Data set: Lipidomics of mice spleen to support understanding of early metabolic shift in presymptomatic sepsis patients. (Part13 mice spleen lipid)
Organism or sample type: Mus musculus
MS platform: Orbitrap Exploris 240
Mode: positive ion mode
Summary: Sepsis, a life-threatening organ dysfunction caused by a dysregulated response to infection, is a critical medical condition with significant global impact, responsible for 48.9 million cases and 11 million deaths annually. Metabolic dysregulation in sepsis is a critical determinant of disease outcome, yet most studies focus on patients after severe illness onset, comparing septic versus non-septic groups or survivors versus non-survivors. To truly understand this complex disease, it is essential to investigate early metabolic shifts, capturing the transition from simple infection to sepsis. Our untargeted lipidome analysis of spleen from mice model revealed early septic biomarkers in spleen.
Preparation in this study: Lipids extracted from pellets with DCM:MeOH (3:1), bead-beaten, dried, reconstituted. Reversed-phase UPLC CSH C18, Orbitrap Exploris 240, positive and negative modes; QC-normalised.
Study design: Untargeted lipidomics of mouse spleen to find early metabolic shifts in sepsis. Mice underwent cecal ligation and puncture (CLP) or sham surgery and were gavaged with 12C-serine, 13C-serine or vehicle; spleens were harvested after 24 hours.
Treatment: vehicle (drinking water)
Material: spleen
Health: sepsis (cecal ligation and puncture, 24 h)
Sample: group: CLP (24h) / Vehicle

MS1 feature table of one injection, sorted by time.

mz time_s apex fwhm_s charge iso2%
488.301 4 3.6e5 3 - -
460.270 4 3.2e5 3 - -
241.215 33 1.6e6 3 - -
265.196 33 8.1e5 2 - -
235.185 33 7.3e5 2 - -
362.759 34 2.1e6 3 2 -
258.110 34 1.6e6 3 - -
256.850 34 1.6e6 3 3 -
248.149 34 1.3e6 3 - -
441.332 34 1.1e6 3 - -
469.364 34 8.0e5 3 1 -
239.248 34 7.3e5 3 - -
406.785 34 6.5e5 3 - -
322.212 34 4.4e5 3 - -
445.288 34 3.5e5 5 - -
241.204 34 2.6e5 3 - -
467.301 34 2.4e5 2 - -
489.315 34 2.3e5 3 - -
585.375 34 2.0e6 4 - -
564.359 34 1.7e6 3 1 -
608.385 34 1.3e6 3 1 -
652.411 34 1.2e6 3 - -
246.206 34 1.1e6 4 - -
307.044 34 1.1e6 2 - -
293.191 34 6.8e5 5 2 -
629.401 34 6.0e5 3 - -
696.437 34 5.9e5 3 - -
203.150 34 5.4e5 3 - -
585.288 34 4.1e5 3 - -
740.467 34 4.1e5 7 - -
370.735 34 2.4e5 3 - -
371.227 35 1.8e6 3 - -
216.196 35 1.1e6 4 - -
453.210 35 1.1e6 3 - -
328.233 35 1.0e6 3 - -
349.183 35 7.7e5 3 - -
379.249 35 3.1e5 3 - -
555.364 36 1.5e6 3 - -
278.185 36 1.4e6 3 - -
351.243 36 1.4e6 3 3 -
360.238 36 1.3e6 3 - -
217.106 36 1.3e6 6 - -
434.780 36 1.1e6 4 2 -
244.191 36 9.6e5 4 - -
358.244 36 9.4e5 3 - -
233.079 36 9.3e5 3 - -
504.348 36 7.0e5 3 - -
336.568 36 6.4e5 2 - -
456.793 36 5.2e5 6 - -
372.221 36 5.0e5 3 - -
284.207 36 4.7e5 3 - -
643.415 36 4.7e5 3 - -
286.201 36 2.2e5 3 - -
347.204 36 1.3e6 3 - -
257.180 36 1.2e6 2 - -
513.809 36 1.0e6 4 - -
567.363 36 9.9e5 2 - -
330.227 36 8.9e5 4 - -
258.207 36 7.8e5 3 - -
279.116 36 4.7e5 7 - -
743.433 37 1.0e6 5 1 -
655.900 37 8.5e5 5 - -
398.769 37 1.4e6 3 - -
329.064 37 1.0e6 5 - -
367.168 37 1.0e6 4 - -
576.370 37 8.2e5 3 - -
414.249 37 8.1e5 3 - -
699.405 37 7.0e5 3 - -
796.532 37 6.1e5 2 - -
471.306 38 1.2e6 3 - -
1165.748 38 9.4e5 3 1 -
857.464 38 6.5e5 3 1 -
645.937 38 5.2e5 3 - -
388.241 38 3.8e5 5 - -
384.296 39 1.5e6 5 - -
236.025 39 9.7e5 5 - -
388.394 39 7.6e5 7 - -
468.199 39 7.5e5 3 - -
224.083 39 6.8e5 5 - -
251.185 39 6.6e5 5 - -
796.986 39 5.5e5 3 - -
316.238 39 5.4e5 3 - -
430.960 39 5.3e5 4 - -
531.995 39 4.9e5 3 - -
203.118 39 3.7e5 4 - -
331.209 39 3.7e5 3 - -
312.232 39 3.4e5 3 - -
415.065 39 2.6e5 3 - -
365.291 39 2.6e5 5 - -
309.227 39 9.9e5 5 - -
358.222 39 7.6e5 5 - -
467.147 39 7.4e5 4 - -
207.159 39 6.5e5 4 - -
367.098 39 6.0e5 3 - -
491.795 39 5.8e5 3 - -
300.181 39 5.6e5 5 - -
570.825 39 4.3e5 3 2 -
698.390 39 3.7e5 4 - -
405.224 39 2.4e5 5 - -
249.069 39 2.2e5 3 - -
